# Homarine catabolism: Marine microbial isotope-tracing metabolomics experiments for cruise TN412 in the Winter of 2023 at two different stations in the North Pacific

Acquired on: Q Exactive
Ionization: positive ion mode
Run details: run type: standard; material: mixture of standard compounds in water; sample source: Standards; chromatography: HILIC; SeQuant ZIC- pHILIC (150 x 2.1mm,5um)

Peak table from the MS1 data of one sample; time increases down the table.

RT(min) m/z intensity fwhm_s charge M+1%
10.39 134.641 7.9e4 6 - -
10.39 91.030 5.5e4 77 - -
10.39 62.019 5.0e4 11 - -
10.39 118.123 4.7e4 19 - -
10.39 61.011 4.7e4 10 - -
10.39 139.050 4.5e4 16 - -
10.39 111.067 4.3e4 39 - -
10.39 338.056 3.4e4 11 - -
10.39 227.190 3.0e4 6 - -
10.40 100.112 9.1e4 144 - -
10.40 89.108 4.0e4 34 - -
10.40 113.071 2.7e4 12 - -
10.42 60.064 1.0e5 62 - -
10.42 300.035 9.0e4 15 - -
10.42 808.135 8.2e4 15 1 46
10.42 470.235 6.9e4 24 - -
10.42 199.169 5.8e4 28 - -
10.42 250.051 5.1e4 26 - -
10.42 168.044 4.4e4 7 - -
10.42 483.230 4.1e4 15 - -
10.43 348.070 5.5e4 11 - -
10.43 382.130 4.4e4 38 - -
10.43 389.090 3.2e4 8 - -
10.45 225.207 7.1e4 40 - -
10.46 316.160 9.9e4 10 - -
10.46 270.148 7.4e4 33 - -
10.46 94.066 6.8e4 42 - -
10.46 130.159 5.8e4 53 - -
10.46 75.045 5.4e4 9 - -
10.46 98.060 5.3e4 17 - -
10.46 228.232 4.8e4 48 - -
10.46 399.109 4.6e4 13 - -
10.46 432.101 4.5e4 10 - -
10.46 130.086 4.3e4 10 - -
10.46 221.024 4.0e4 19 - -
10.46 173.059 4.0e4 9 - -
10.46 125.108 3.5e4 75 - -
10.46 295.087 3.4e4 7 - -
10.46 295.129 3.2e4 8 - -
10.46 427.182 3.0e4 9 - -
10.46 220.030 2.8e4 10 - -
10.48 97.029 1.0e5 8 - -
10.48 318.103 9.0e4 10 - -
10.48 127.039 7.0e4 11 - -
10.48 145.050 6.7e4 11 - -
10.48 241.011 5.9e4 15 - -
10.48 201.018 4.5e4 16 - -
10.48 311.058 4.4e4 5 - -
10.49 259.148 7.6e4 22 - -
10.49 161.096 6.4e4 27 - -
10.49 119.090 6.0e4 31 - -
10.49 315.158 5.1e4 19 - -
10.49 220.133 4.8e4 28 - -
10.49 279.159 4.6e4 29 - -
10.49 223.096 4.0e4 28 - -
10.49 459.117 4.0e4 15 - -
10.49 516.072 3.8e4 5 - -
10.49 139.123 3.2e4 27 - -
10.51 136.062 5.2e4 16 - -
10.51 73.532 4.0e4 6 - -
10.52 257.153 1.1e5 15 - -
10.52 226.107 5.2e4 16 - -
10.52 83.018 2.6e4 12 - -
10.54 400.244 4.9e4 23 - -
10.54 105.045 3.7e4 16 - -
10.54 217.994 3.0e4 6 - -
10.54 150.078 3.0e4 13 - -
10.54 129.066 2.4e4 16 - -
10.55 169.122 3.1e4 28 - -
10.55 98.985 2.5e4 8 - -
10.57 73.077 7.0e4 32 - -
10.57 336.326 2.4e4 9 - -
10.58 178.123 5.9e4 101 - -
10.58 143.030 3.9e4 6 - -
10.58 115.076 2.5e4 9 - -
10.58 271.008 2.3e4 6 - -
10.60 95.050 9.4e4 11 - -
10.60 479.081 8.4e4 16 1 31
10.60 414.981 3.7e4 23 - -
10.60 100.040 3.0e4 7 - -
10.60 103.051 2.2e4 9 - -
10.61 94.546 6.7e4 15 - -
10.63 127.073 5.8e4 71 - -
10.63 231.983 3.7e4 18 - -
10.63 164.136 2.3e4 11 - -
10.63 112.025 2.0e4 12 - -
10.65 324.077 6.8e4 32 - -
10.65 213.094 6.1e4 7 - -
10.65 179.997 5.0e4 22 - -
10.65 105.070 4.9e4 6 - -
10.65 274.057 3.6e4 19 - -
10.65 120.972 3.6e4 24 - -
10.65 226.180 3.3e4 14 - -
10.65 142.061 2.6e4 10 - -
10.65 120.066 2.4e4 10 - -
10.65 167.154 2.1e4 10 - -
10.66 239.985 5.9e4 25 - -
10.66 88.051 3.7e4 21 - -
10.66 111.117 3.5e4 19 - -
10.66 114.128 3.3e4 25 - -
10.66 116.002 3.0e4 11 - -
10.66 111.092 2.9e4 10 - -
10.69 131.082 4.2e4 14 - -
10.69 270.011 3.3e4 16 - -
10.69 396.970 3.1e4 20 - -
10.69 124.024 3.1e4 4 - -
10.69 160.097 2.3e4 8 - -
10.71 158.154 4.8e4 24 - -
10.71 185.077 4.1e4 16 - -
10.71 107.086 3.6e4 12 - -
10.71 89.060 3.1e4 19 - -
10.71 234.185 3.1e4 15 - -
10.71 197.995 3.0e4 8 - -
10.71 151.525 2.9e4 6 - -
10.71 124.004 2.5e4 21 - -
10.72 333.082 4.7e4 22 - -
10.72 124.025 4.5e4 7 - -
10.72 313.143 4.0e4 25 - -
10.72 94.547 3.9e4 13 - -
10.72 80.021 3.9e4 6 - -
10.72 160.013 3.8e4 26 - -
10.72 223.987 3.8e4 20 - -
10.72 396.037 3.4e4 17 - -
10.72 240.033 3.3e4 7 - -
10.72 187.144 3.1e4 16 - -
10.72 72.045 3.1e4 5 - -
10.72 501.913 2.5e4 5 - -
10.72 64.016 2.4e4 7 - -
10.74 354.099 7.5e4 18 - -
10.74 141.005 4.8e4 12 - -
10.74 120.048 4.6e4 8 - -
10.74 216.005 4.2e4 15 - -
10.74 219.047 4.1e4 32 - -
10.74 150.562 3.3e4 5 - -
10.74 166.071 3.1e4 17 - -
10.74 437.997 3.0e4 16 - -
10.75 200.041 6.6e4 9 - -
10.75 355.935 2.6e4 17 - -
10.77 281.047 5.0e4 8 - -
10.77 61.011 2.7e4 10 - -
10.77 170.129 2.3e4 8 - -
10.78 165.051 9.2e4 9 - -
10.78 95.050 8.7e4 8 - -
10.78 263.099 5.2e4 12 - -
10.78 150.027 4.3e4 36 - -
10.78 280.013 3.4e4 11 - -
10.78 248.170 3.4e4 30 - -
10.78 227.190 2.6e4 11 - -
10.80 241.067 4.0e4 10 - -
10.80 84.064 2.9e4 99 - -
10.81 83.536 2.5e4 7 - -
10.83 248.080 7.0e4 10 - -
10.83 200.113 5.7e4 11 - -
10.83 272.970 5.2e4 31 - -
10.83 184.029 3.8e4 7 - -
10.83 143.030 3.7e4 16 - -
10.83 123.007 3.5e4 23 - -
10.83 215.164 3.0e4 16 - -
10.83 256.166 2.9e4 7 - -
10.83 399.109 2.8e4 7 - -
10.84 286.062 6.4e4 10 - -
10.84 67.055 4.6e4 14 - -
10.84 285.029 3.9e4 7 - -
10.84 129.055 3.6e4 9 - -
10.84 304.248 3.0e4 6 - -
10.86 165.076 9.3e4 7 - -
10.86 221.042 4.3e4 7 - -
10.86 159.016 3.7e4 9 - -
10.86 147.065 3.6e4 5 - -
10.86 95.019 3.6e4 25 - -
10.86 69.034 3.2e4 11 - -
10.86 117.066 3.2e4 31 - -
10.86 97.017 2.6e4 7 - -
10.88 245.048 8.1e4 10 - -
10.88 313.024 4.1e4 5 - -
10.88 226.180 2.7e4 6 - -
10.88 100.040 2.6e4 14 - -
10.89 252.068 8.7e4 9 - -
10.89 294.103 4.4e4 7 - -
10.89 330.052 4.2e4 7 - -
10.89 183.160 3.2e4 7 - -
10.91 170.027 4.0e4 13 - -
10.91 160.023 3.3e4 5 - -
10.91 201.039 3.3e4 10 - -
10.91 111.092 3.1e4 10 - -
10.92 447.159 8.3e4 13 - -
10.92 126.041 6.8e4 17 - -
10.92 250.051 6.7e4 13 - -
10.92 385.093 6.0e4 10 - -
10.92 142.086 4.3e4 13 - -
10.92 383.399 3.3e4 35 - -
10.92 123.117 2.7e4 21 - -
10.94 141.005 3.3e4 5 - -
10.94 247.054 3.1e4 9 - -
10.94 111.805 2.9e4 23 - -
10.94 157.097 2.8e4 9 - -
10.95 70.066 9.7e4 21 - -
10.95 225.072 8.2e4 10 - -
10.95 491.110 7.8e4 14 - -
10.95 392.288 5.8e4 42 - -
10.95 131.034 5.7e4 8 - -
10.95 281.109 4.6e4 11 - -
10.95 237.597 4.5e4 11 - -
10.95 85.029 4.4e4 11 - -
10.95 162.613 4.2e4 8 - -
10.95 185.092 4.2e4 8 - -
10.95 243.083 3.9e4 7 - -
10.95 161.542 3.9e4 6 - -
10.95 303.091 3.3e4 13 - -
10.97 412.056 8.8e4 8 - -
10.97 95.061 8.0e4 126 - -
10.97 60.058 5.2e4 27 - -
10.97 193.134 3.5e4 7 - -
10.97 165.113 3.1e4 43 - -
10.97 84.045 3.1e4 23 - -
10.98 95.050 8.4e4 5 - -
10.98 229.088 7.0e4 14 - -
10.98 121.570 5.6e4 15 - -
10.98 109.076 4.9e4 19 - -
10.98 450.095 3.8e4 9 - -
10.98 220.129 3.4e4 5 - -
10.98 285.119 3.1e4 7 - -
10.98 383.217 2.6e4 9 - -
11.00 94.546 8.2e4 16 - -
11.00 263.111 7.3e4 10 - -
11.00 105.045 3.6e4 17 - -
11.01 204.053 6.0e4 27 - -
11.01 213.094 4.4e4 33 - -
11.01 118.123 3.1e4 5 - -
11.01 168.113 3.0e4 13 - -
11.03 113.109 1.1e5 40 - -
11.05 123.067 2.8e4 39 - -
11.06 89.060 3.7e4 18 - -
11.06 143.107 2.8e4 19 - -
11.11 152.057 8.2e4 18 - -
11.11 94.547 6.0e4 16 - -
11.11 555.020 5.5e4 13 1 57
11.11 427.061 3.1e4 5 - -
11.11 409.050 2.9e4 8 - -
11.11 111.092 2.7e4 38 - -
11.11 195.122 2.1e4 13 - -
11.12 95.050 1.1e5 10 - -
11.12 368.037 5.4e4 11 - -
11.12 129.066 3.2e4 55 - -
11.12 138.027 3.0e4 6 - -
11.12 267.976 2.5e4 23 - -
11.12 167.107 2.4e4 9 - -
11.12 158.081 2.2e4 24 - -
11.12 222.113 2.1e4 6 - -
11.14 72.081 1.1e5 15 - -
11.14 123.055 5.1e4 24 - -
11.14 396.037 3.3e4 21 - -
11.14 274.057 3.3e4 15 - -
11.14 156.052 3.2e4 7 - -
11.14 115.076 2.4e4 14 - -
11.14 131.118 2.4e4 20 - -
11.14 89.108 2.4e4 20 - -
11.14 170.027 2.2e4 16 - -
11.14 126.091 2.2e4 31 - -
11.14 143.055 2.2e4 16 - -
11.14 139.112 2.1e4 8 - -
11.14 157.097 2.1e4 7 - -
11.15 290.269 4.2e4 35 - -
11.15 348.060 3.3e4 10 - -
11.15 362.086 2.4e4 9 - -
11.15 140.021 2.2e4 25 - -
11.17 649.883 2.4e4 21 - -
11.17 260.009 2.1e4 19 - -
11.17 166.098 2.1e4 7 - -
11.18 95.019 2.7e4 8 - -
11.18 240.986 2.1e4 4 - -
11.20 67.042 2.8e4 51 - -
11.21 95.050 1.0e5 7 - -
11.21 60.058 4.7e4 11 - -
11.21 120.066 2.7e4 10 - -
11.23 500.949 2.7e4 19 - -
11.23 101.071 2.6e4 79 - -
11.23 97.017 2.4e4 11 - -
11.23 319.114 2.1e4 17 - -
11.25 238.988 6.4e4 24 - -
11.25 179.997 4.7e4 30 - -
11.25 217.006 2.7e4 23 - -
11.25 97.065 2.1e4 25 - -
11.26 308.990 3.4e4 26 - -
11.26 499.951 2.4e4 19 - -
11.26 647.884 2.4e4 19 - -
11.26 370.991 2.3e4 20 - -
11.28 437.997 5.1e4 24 1 45
11.28 270.012 3.4e4 30 - -
11.28 114.128 3.2e4 25 - -
11.28 83.038 2.4e4 19 - -
11.28 191.111 2.1e4 10 - -
11.29 239.985 6.9e4 21 - -
11.29 158.154 4.0e4 28 - -
11.29 185.026 2.8e4 41 - -
11.29 503.912 2.8e4 23 - -
11.29 112.051 2.4e4 4 - -
11.29 176.025 2.4e4 17 - -
11.29 195.975 2.2e4 17 - -
11.29 135.047 2.1e4 21 - -
11.31 197.995 3.3e4 20 - -
11.31 123.117 3.0e4 7 - -
11.31 648.886 2.9e4 19 - -
11.31 502.915 2.8e4 20 - -
11.31 224.037 2.0e4 14 - -
11.32 259.008 6.5e4 26 - -
11.32 542.940 3.7e4 18 - -
11.32 150.027 2.8e4 76 - -
11.32 240.986 2.5e4 14 - -
11.32 181.122 2.2e4 27 - -
11.34 120.972 3.5e4 25 - -
11.34 196.961 3.5e4 29 - -
11.34 523.896 3.2e4 19 - -
11.34 193.134 2.8e4 50 - -
11.35 105.070 2.9e4 13 - -
11.35 170.129 2.6e4 7 - -
11.35 454.961 2.5e4 19 - -
11.35 129.077 2.3e4 10 - -
11.37 314.998 5.3e4 25 - -
11.37 214.971 4.1e4 11 - -
11.37 123.007 3.2e4 62 - -
11.37 101.060 3.1e4 41 - -
11.37 88.051 2.9e4 46 - -
11.37 218.003 2.8e4 24 - -
11.37 240.998 2.3e4 7 - -
11.37 143.107 2.0e4 9 - -
11.38 216.005 7.9e4 23 - -
11.38 414.980 5.4e4 31 - -
11.38 415.982 3.1e4 17 - -
11.38 198.008 3.0e4 18 - -
11.38 236.953 2.9e4 19 - -
11.38 111.039 2.7e4 24 - -
11.38 544.939 2.2e4 7 - -
11.38 416.979 2.2e4 12 - -
11.38 173.992 2.1e4 11 - -
11.38 157.979 2.1e4 15 - -
11.40 95.050 9.4e4 16 - -
11.40 223.987 4.7e4 33 - -
11.40 501.914 4.3e4 20 - -
11.40 215.164 3.9e4 28 - -
11.40 156.991 2.8e4 21 - -
11.40 226.180 2.8e4 54 - -
11.40 397.971 2.7e4 16 - -
11.40 107.086 2.4e4 66 - -
11.40 180.044 2.3e4 23 - -
11.40 183.033 2.2e4 14 - -
11.42 279.001 3.5e4 24 - -
11.42 333.081 3.2e4 27 - -
11.43 60.058 3.8e4 6 - -
11.43 153.139 2.1e4 6 - -
11.43 127.112 2.1e4 6 - -
11.45 143.040 3.2e4 77 - -
11.45 64.016 2.8e4 43 - -
11.45 257.267 2.8e4 36 - -
11.45 329.964 2.7e4 19 - -
11.45 82.066 2.1e4 19 - -
11.46 310.310 2.1e4 13 - -
11.48 220.133 5.4e4 57 - -
11.48 216.096 4.1e4 14 - -
11.48 167.107 2.6e4 14 - -
11.48 383.217 2.4e4 34 - -
11.48 149.060 2.2e4 31 - -
11.49 94.546 7.8e4 21 - -
11.49 234.185 3.1e4 34 - -
11.49 157.097 2.6e4 6 - -
11.49 97.076 2.6e4 12 - -
11.49 87.056 2.2e4 31 - -
11.49 288.998 2.2e4 8 - -
11.51 236.113 3.0e4 58 - -
11.51 95.019 3.0e4 53 - -
11.51 666.132 2.7e4 14 - -
11.52 229.010 5.0e4 13 - -
11.52 108.012 3.4e4 14 - -
11.52 265.019 3.2e4 15 - -
11.52 97.040 2.7e4 30 - -
11.52 204.995 2.3e4 12 - -
11.54 131.118 2.2e4 12 - -
11.55 148.004 7.7e4 12 - -
11.55 191.015 3.9e4 14 - -
11.55 564.928 2.4e4 6 - -
11.55 111.081 2.3e4 13 - -
11.55 460.985 2.2e4 6 - -
11.57 314.033 7.1e4 9 - -
11.57 167.048 5.5e4 9 - -
11.57 251.037 4.4e4 6 - -
11.57 459.984 4.1e4 9 - -
11.57 354.012 3.9e4 7 - -
11.57 187.984 3.8e4 12 - -
11.57 262.986 2.6e4 11 - -
11.57 304.012 2.2e4 9 - -
11.58 376.014 4.8e4 11 - -
11.58 246.022 3.9e4 6 - -
11.58 247.009 3.4e4 14 - -
11.58 273.006 3.2e4 8 - -
11.58 346.025 2.8e4 13 - -
11.58 398.020 2.8e4 6 - -
11.58 288.002 2.7e4 6 - -
11.58 127.021 2.7e4 14 - -
11.58 294.988 2.6e4 10 - -
11.58 397.971 2.2e4 6 - -
